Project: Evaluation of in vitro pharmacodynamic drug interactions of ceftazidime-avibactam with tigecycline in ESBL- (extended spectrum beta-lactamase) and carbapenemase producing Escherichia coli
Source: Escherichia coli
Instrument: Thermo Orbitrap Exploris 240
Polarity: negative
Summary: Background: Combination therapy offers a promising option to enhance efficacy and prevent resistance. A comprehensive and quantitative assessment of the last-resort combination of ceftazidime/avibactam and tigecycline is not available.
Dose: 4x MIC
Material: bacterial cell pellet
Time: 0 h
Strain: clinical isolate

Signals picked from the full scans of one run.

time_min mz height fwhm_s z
0.01 61.018 2.0e6 3 -
0.07 65.015 1.3e6 4 -
0.12 61.018 2.0e6 7 -
0.12 83.025 1.3e6 8 -
0.12 145.052 4.9e5 4 -
0.12 118.041 2.5e5 4 -
0.12 131.036 2.3e5 4 -
0.12 104.026 9.2e4 6 -
0.13 171.832 1.9e5 23 -
0.14 141.017 6.7e5 7 -
0.15 101.061 7.1e5 4 -
0.16 155.002 8.9e5 9 -
0.16 107.036 3.9e5 3 -
0.17 225.090 1.4e5 2 -
0.17 210.079 1.1e5 2 -
0.17 169.052 9.9e4 2 -
0.17 184.063 9.4e4 3 -
0.17 212.094 8.9e4 3 -
0.18 61.018 2.1e6 7 -
0.20 155.002 8.6e5 5 -
0.21 101.061 6.9e5 3 -
0.22 109.041 8.2e5 2 -
0.22 107.036 6.7e5 2 -
0.22 145.052 5.6e5 2 -
0.22 132.057 5.1e5 2 1
0.22 124.052 3.7e5 2 -
0.22 130.041 3.5e5 2 -
0.22 120.057 3.2e5 2 -
0.22 131.036 3.0e5 2 -
0.22 171.068 2.8e5 2 -
0.22 157.052 2.8e5 2 -
0.22 118.041 2.8e5 2 -
0.22 163.063 2.6e5 2 -
0.22 105.046 2.5e5 2 -
0.22 159.068 2.3e5 2 -
0.22 186.079 2.2e5 2 -
0.22 133.052 2.2e5 2 -
0.22 82.030 2.2e5 2 -
0.22 147.068 2.1e5 2 -
0.22 148.052 2.0e5 2 -
0.22 121.052 1.9e5 2 -
0.22 150.067 1.7e5 2 -
0.22 123.056 1.6e5 2 -
0.22 136.052 1.5e5 2 -
0.22 122.036 1.5e5 2 -
0.22 66.010 1.4e5 2 -
0.22 134.036 1.4e5 2 -
0.22 116.026 1.3e5 2 -
0.22 138.067 1.3e5 2 -
0.22 144.057 1.3e5 2 -
0.22 90.010 1.2e5 4 -
0.22 96.057 1.1e5 2 -
0.22 146.073 1.0e5 2 -
0.22 107.025 1.0e5 2 -
0.22 161.083 9.2e4 2 -
0.22 162.067 8.8e4 2 -
0.22 81.046 8.5e4 2 -
0.22 108.057 8.4e4 2 -
0.22 104.026 8.4e4 2 -
0.22 200.094 8.3e4 2 -
0.25 61.018 1.9e6 5 -
0.26 83.025 8.3e5 3 -
0.28 101.061 7.3e5 10 -
0.29 155.002 8.3e5 3 -
0.29 198.079 1.6e5 4 -
0.29 213.090 1.5e5 3 -
0.29 172.063 1.3e5 4 -
0.29 212.094 7.5e4 7 -
0.31 61.018 2.0e6 4 -
0.31 141.017 6.8e5 11 -
0.32 107.044 1.8e5 4 -
0.32 130.041 1.6e5 4 -
0.34 61.018 2.0e6 4 -
0.34 155.002 8.7e5 4 -
0.42 65.015 1.6e6 26 -
0.42 83.025 9.5e5 5 -
0.42 90.010 1.2e5 3 -
0.42 65.999 1.1e5 3 -
0.42 66.010 1.1e5 3 -
0.43 155.002 8.1e5 5 -
0.43 171.832 1.8e5 18 -
0.44 169.834 4.8e5 35 -
0.46 61.018 1.9e6 4 -
0.46 155.002 8.4e5 4 -
0.48 171.068 3.9e5 3 -
0.48 107.036 3.7e5 3 -
0.48 145.052 3.1e5 3 -
0.48 157.052 2.8e5 3 -
0.48 186.079 2.8e5 3 -
0.48 132.057 2.7e5 3 -
0.48 159.068 2.4e5 3 -
0.48 130.041 2.1e5 3 -
0.48 198.079 2.0e5 3 -
0.48 172.063 1.7e5 3 -
0.48 131.036 1.6e5 3 -
0.48 213.090 1.5e5 3 -
0.48 225.090 1.5e5 3 -
0.48 173.083 1.4e5 6 -
0.48 210.079 1.2e5 7 -
0.48 183.068 1.2e5 4 -
0.48 200.094 1.1e5 4 -
0.48 161.083 1.0e5 3 -
0.48 212.094 1.0e5 4 -
0.48 65.999 1.0e5 3 -
0.48 189.078 9.9e4 6 -
0.48 136.052 9.8e4 8 -
0.48 116.026 9.3e4 4 -
0.48 184.063 9.2e4 4 -
0.48 185.084 9.0e4 7 -
0.48 156.057 8.5e4 3 -
0.48 144.057 8.3e4 3 -
0.48 187.063 8.1e4 5 -
0.48 239.105 7.5e4 6 -
0.48 216.089 7.2e4 3 -
0.49 61.018 2.1e6 3 -
0.50 141.017 7.1e5 7 -
0.50 116.929 4.1e5 16 -
0.53 61.018 1.9e6 3 -
0.55 61.018 2.0e6 4 -
0.55 101.061 7.2e5 8 -
0.55 66.010 1.6e5 3 -
0.56 155.002 8.6e5 5 -
0.57 141.017 7.1e5 6 -
0.58 83.025 7.8e5 4 -
0.58 90.010 8.8e4 4 -
0.65 83.025 1.6e6 3 -
0.65 109.041 6.9e5 3 -
0.65 107.036 5.3e5 3 -
0.65 91.030 5.2e5 3 -
0.65 145.052 4.8e5 3 -
0.65 124.052 4.1e5 4 -
0.65 132.057 3.9e5 3 -
0.65 107.045 3.4e5 3 -
0.65 130.041 2.7e5 3 -
0.65 92.025 2.7e5 3 -
0.65 120.057 2.6e5 3 -
0.65 133.052 2.5e5 3 -
0.65 118.041 2.4e5 3 -
0.65 163.063 2.2e5 3 -
0.65 131.036 2.1e5 3 -
0.65 171.068 2.0e5 4 -
0.65 159.068 2.0e5 4 -
0.65 157.052 1.9e5 3 -
0.65 186.079 1.8e5 3 -
0.65 147.068 1.7e5 3 -
0.65 65.999 1.7e5 3 -
0.65 105.046 1.6e5 3 -
0.65 67.030 1.6e5 4 -
0.65 148.052 1.6e5 3 -
0.65 123.057 1.5e5 3 -
0.65 121.052 1.5e5 3 -
0.65 136.052 1.5e5 3 -
0.65 138.067 1.4e5 3 -
0.65 134.036 1.4e5 3 -
0.65 122.036 1.3e5 3 -
0.65 97.041 1.3e5 4 -
0.65 110.036 1.3e5 3 -
0.65 150.067 1.1e5 3 -
0.65 144.057 1.0e5 3 -
0.65 116.026 1.0e5 3 -
0.65 134.073 1.0e5 2 -
0.65 96.057 9.6e4 3 -
0.65 198.079 9.2e4 4 -
0.65 172.063 8.9e4 3 -
0.65 107.025 8.6e4 3 -
0.65 175.063 8.5e4 3 -
0.65 146.073 8.3e4 3 -
0.65 161.083 8.2e4 2 -
0.65 173.083 8.2e4 3 -
0.65 225.090 7.5e4 3 -
0.66 673.511 1.4e5 3 -
0.67 155.002 8.8e5 11 -
0.67 683.540 6.4e5 3 1
0.67 70.838 6.0e5 2 -
0.67 489.278 5.8e5 4 1
0.67 569.472 5.0e5 4 1
0.67 169.834 4.3e5 9 -
0.67 70.949 2.5e5 2 -
0.67 599.529 1.3e5 4 -
0.67 674.515 1.0e5 2 -
0.68 61.018 2.3e6 12 -
0.68 697.556 2.1e6 4 1
0.68 623.573 1.8e6 4 1
0.68 165.041 1.6e6 4 -
0.68 567.511 6.8e5 4 1
0.68 625.505 6.0e5 5 1
0.68 581.527 3.0e5 4 -
0.68 701.530 2.7e5 5 1
0.68 651.520 2.5e5 4 1
0.68 705.597 2.4e5 5 1
0.68 598.516 2.2e5 4 -
0.68 297.047 2.1e5 6 -
0.68 609.558 2.1e5 2 -
0.68 651.605 1.7e5 4 -
0.68 726.559 1.7e5 3 -
0.68 555.536 1.6e5 4 -
0.68 519.515 1.5e5 4 -
0.68 597.582 1.4e5 2 -
0.68 679.551 1.3e5 4 -
0.68 713.551 1.2e5 2 -
0.68 66.172 1.2e5 2 -
0.68 591.572 1.1e5 4 -
0.68 461.365 8.6e4 4 -
0.69 493.499 1.4e6 5 1
0.69 491.483 1.2e6 6 1
0.69 465.468 1.1e6 6 1
0.69 313.079 1.1e6 6 -
0.69 535.546 1.0e6 4 1
0.69 366.338 6.5e5 4 1
0.69 533.530 6.3e5 5 1
0.69 310.275 5.6e5 6 1
0.69 549.561 4.4e5 6 1
0.69 435.421 3.9e5 6 1
0.69 393.374 3.7e5 6 1
0.69 571.497 3.1e5 4 1
0.69 727.565 2.9e5 4 1
0.69 653.535 2.7e5 4 1
0.69 485.422 2.5e5 6 -
0.69 91.022 2.1e5 4 -
0.69 314.078 2.1e5 5 -
0.69 463.453 2.0e5 4 -
0.69 443.248 2.0e5 3 -
0.69 477.468 1.9e5 4 -
0.69 513.489 1.7e5 3 -
0.69 441.395 1.7e5 4 -
0.69 395.263 1.6e5 4 -
0.69 338.307 1.6e5 3 -
0.69 443.411 1.6e5 4 -
0.69 166.041 1.5e5 4 -
0.69 609.521 1.3e5 3 -
0.69 167.038 1.2e5 3 -
0.69 471.405 1.2e5 2 -
0.69 497.422 1.1e5 3 -
0.69 384.349 1.0e5 2 -
0.69 521.494 9.9e4 3 -
0.69 680.540 9.5e4 3 -
0.69 525.453 9.3e4 3 -
0.69 469.427 7.6e4 2 -
0.70 157.124 2.2e6 6 1
0.70 423.421 1.5e6 5 1
0.70 449.437 1.5e6 4 1
0.70 419.230 1.3e6 6 1
0.70 396.219 1.1e6 4 1
0.70 351.327 8.5e5 6 1
0.70 507.515 7.8e5 4 1
0.70 577.593 6.1e5 4 1
0.70 428.375 5.0e5 4 1
0.70 575.577 4.6e5 4 1
0.70 379.359 4.4e5 4 -
0.70 396.349 3.7e5 4 -
0.70 351.233 3.6e5 4 -
0.70 619.640 3.3e5 4 -
0.70 591.608 2.8e5 5 1
0.70 507.478 2.7e5 5 -
0.70 633.655 2.6e5 2 -
0.70 437.437 2.6e5 6 -
0.70 386.328 2.5e5 4 -
0.70 443.375 2.5e5 4 -
0.70 412.380 2.3e5 4 -
0.70 471.442 2.3e5 4 -
0.70 442.390 2.2e5 4 -
0.70 315.075 1.8e5 5 -
0.70 617.624 1.8e5 4 -
0.70 479.484 1.7e5 4 -
0.70 343.322 1.7e5 4 -
0.70 848.533 1.7e5 2 -
0.70 270.208 1.6e5 4 -
0.70 505.499 1.5e5 4 -
0.70 313.286 1.4e5 3 -
0.70 296.260 1.4e5 4 -
0.70 445.390 1.4e5 3 -
0.70 501.453 1.3e5 3 -
0.70 352.323 1.3e5 4 -
0.70 483.406 1.2e5 3 -
0.70 398.328 1.1e5 4 -
0.70 487.401 1.1e5 3 -
0.70 121.030 8.5e4 36 -
0.71 381.374 2.1e6 5 1
0.71 412.344 7.1e5 6 -
0.71 453.395 6.3e5 5 1
0.71 403.235 4.6e5 8 -
0.71 395.390 4.1e5 6 1
0.71 410.328 3.5e5 6 -
0.71 465.432 3.1e5 6 1
0.71 357.302 2.7e5 4 -
0.71 179.038 2.6e5 19 -
0.71 301.275 2.3e5 6 -
0.71 539.479 2.2e5 4 -
0.71 401.364 2.1e5 4 -
0.71 415.344 1.9e5 2 -
0.71 479.447 1.9e5 4 -
0.71 387.349 1.8e5 3 -
0.71 400.344 1.7e5 3 -
0.71 425.364 1.7e5 2 -
0.71 527.468 1.6e5 4 -
0.71 403.343 1.6e5 3 -
0.72 420.251 1.6e6 6 1
0.72 353.343 8.3e5 6 -
0.72 321.211 8.3e5 4 -
0.72 417.323 6.7e5 5 1
0.72 349.242 6.5e5 4 -
0.72 372.312 5.6e5 4 -
0.72 389.292 5.5e5 5 1
0.72 317.140 5.3e5 6 -
0.72 437.241 5.0e5 7 -
0.72 406.235 4.7e5 6 -
0.72 415.307 4.5e5 4 -
0.72 401.328 4.5e5 5 -
0.72 320.162 3.6e5 4 -
0.72 408.207 3.6e5 6 -
0.72 787.512 3.4e5 4 1
0.72 388.225 3.3e5 6 -
0.72 219.175 3.2e5 4 -
0.72 395.354 3.1e5 6 -
0.72 262.181 2.7e5 5 -
0.72 370.297 2.6e5 2 -
0.72 359.281 2.5e5 4 -
0.72 815.543 2.4e5 3 -
0.72 426.359 2.4e5 4 -
0.72 714.579 2.4e5 2 -
0.72 790.531 2.4e5 3 -
0.72 429.395 2.3e5 4 -
0.72 289.181 2.1e5 4 -
0.72 295.166 2.0e5 6 -
0.72 399.348 1.9e5 4 -
0.72 401.291 1.9e5 2 -
0.72 171.832 1.9e5 2 -
0.72 375.312 1.8e5 4 -
0.72 379.322 1.7e5 4 -
0.72 385.333 1.4e5 4 -
0.72 427.343 1.2e5 4 -
0.72 255.124 1.2e5 4 -
0.73 248.166 1.7e6 4 1
0.73 337.311 1.2e6 6 1
0.73 221.155 9.5e5 5 1
0.73 714.452 7.5e5 4 1
0.73 428.339 5.5e5 6 1
0.73 247.170 5.2e5 6 -
0.73 423.385 4.5e5 7 -
0.73 475.289 4.2e5 6 -
0.73 408.214 4.2e5 5 -
0.73 275.165 4.0e5 7 -
0.73 387.276 3.5e5 8 -
0.73 716.431 3.1e5 2 -
0.73 435.315 2.9e5 4 -
0.73 246.150 2.9e5 2 -
0.73 317.270 2.9e5 7 -
0.73 347.227 2.7e5 4 -
0.73 453.236 2.5e5 3 -
0.73 417.251 2.5e5 9 -
0.73 383.354 2.2e5 7 -
0.73 235.170 2.1e5 3 -
0.73 437.400 2.1e5 3 -
0.73 481.332 1.8e5 4 -
0.73 361.188 1.7e5 3 -
0.74 293.179 2.1e6 3 -
0.74 219.103 1.9e6 4 1
0.74 309.174 1.8e6 4 -
0.74 337.206 1.5e6 6 1
0.74 353.216 1.3e6 5 1
0.74 379.253 1.3e6 5 1
0.74 381.232 1.1e6 5 -
0.74 295.264 9.6e5 6 -
0.74 700.436 7.8e5 4 1
0.74 254.140 7.5e5 4 -
0.74 225.150 7.2e5 4 -
0.74 381.338 6.5e5 6 -
0.74 425.258 5.1e5 5 -
0.74 167.144 5.0e5 4 -
0.74 656.500 4.0e5 7 -
0.74 623.598 3.0e5 2 -
0.74 136.892 2.7e5 8 -
0.74 235.134 2.4e5 9 -
0.74 439.379 1.8e5 4 -
0.75 193.087 1.8e6 4 -
0.75 410.222 1.8e6 4 1
0.75 223.028 1.5e6 5 -
0.75 319.231 1.5e6 4 1
0.75 658.516 1.3e6 4 1
0.75 309.280 1.3e6 7 1
0.75 353.307 8.6e5 6 -
0.75 377.237 7.8e5 4 -
0.75 134.895 7.8e5 6 -
0.75 567.536 6.9e5 4 1
0.75 426.217 6.2e5 4 -
0.75 489.325 5.6e5 4 -
0.75 565.520 5.1e5 4 -
0.75 337.184 4.9e5 6 -
0.75 345.229 4.6e5 6 -
0.75 224.028 4.5e5 2 -
0.75 70.817 4.2e5 4 -
0.75 241.057 4.2e5 4 -
0.75 411.348 2.6e5 5 -
0.75 354.346 2.6e5 4 -
0.75 417.212 2.5e5 6 -
0.75 225.025 2.3e5 4 -
0.76 351.221 1.5e6 6 -
0.76 630.485 1.4e6 4 1
0.76 353.201 1.0e6 6 -
0.76 249.150 7.9e5 4 -
